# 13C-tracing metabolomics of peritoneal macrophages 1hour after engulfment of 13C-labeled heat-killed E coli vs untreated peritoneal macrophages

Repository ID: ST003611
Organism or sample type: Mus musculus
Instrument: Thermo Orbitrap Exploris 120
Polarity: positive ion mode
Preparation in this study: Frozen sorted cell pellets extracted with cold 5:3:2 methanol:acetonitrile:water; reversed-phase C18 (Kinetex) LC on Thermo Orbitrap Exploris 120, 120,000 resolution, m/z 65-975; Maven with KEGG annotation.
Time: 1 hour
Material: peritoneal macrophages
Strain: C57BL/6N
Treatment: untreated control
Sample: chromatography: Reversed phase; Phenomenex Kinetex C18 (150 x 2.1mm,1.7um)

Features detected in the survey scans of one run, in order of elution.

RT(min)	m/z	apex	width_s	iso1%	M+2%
1.97	393.330	1.1e5	11	-	-
1.97	179.143	7.5e4	3	-	-
1.98	342.278	3.4e5	9	-	-
1.98	759.930	2.3e5	8	78	-
1.98	726.561	2.1e5	18	-	-
1.98	837.548	1.8e5	16	77	-
1.98	724.440	1.4e5	7	41	-
1.98	434.305	1.4e5	6	65	-
1.98	228.269	1.3e5	2	-	-
1.98	263.125	1.2e5	3	-	-
1.98	90.008	1.2e5	1	-	-
1.98	625.519	9.4e4	14	-	-
1.98	599.319	8.9e4	2	-	-
1.98	423.289	8.5e4	1	-	-
1.98	153.127	8.3e4	6	-	-
1.98	749.616	7.2e4	2	-	-
1.98	418.748	7.0e4	4	-	-
1.98	628.539	6.7e4	8	-	-
1.98	701.560	8.4e5	12	46	-
1.98	407.847	2.5e5	10	-	-
1.98	186.131	2.3e5	8	-	-
1.98	451.194	1.9e5	2	-	-
1.98	197.154	1.7e5	7	-	-
1.98	214.180	1.6e5	2	-	-
1.98	414.321	1.5e5	1	-	-
1.98	763.531	1.4e5	13	-	-
1.98	269.211	1.1e5	31	-	-
1.98	887.565	1.1e5	14	-	-
1.98	385.834	1.0e5	11	-	-
1.98	316.285	8.0e4	2	-	-
1.98	399.740	7.7e4	7	-	-
1.98	678.471	6.8e4	3	-	-
1.99	352.291	7.3e5	10	48	-
1.99	184.986	5.0e5	14	-	-
1.99	227.164	5.0e5	2	-	-
1.99	365.278	4.9e5	2	23	-
1.99	209.154	3.1e5	2	-	-
1.99	370.295	2.1e5	2	-	-
1.99	240.232	2.0e5	2	-	-
1.99	447.293	1.8e5	2	-	-
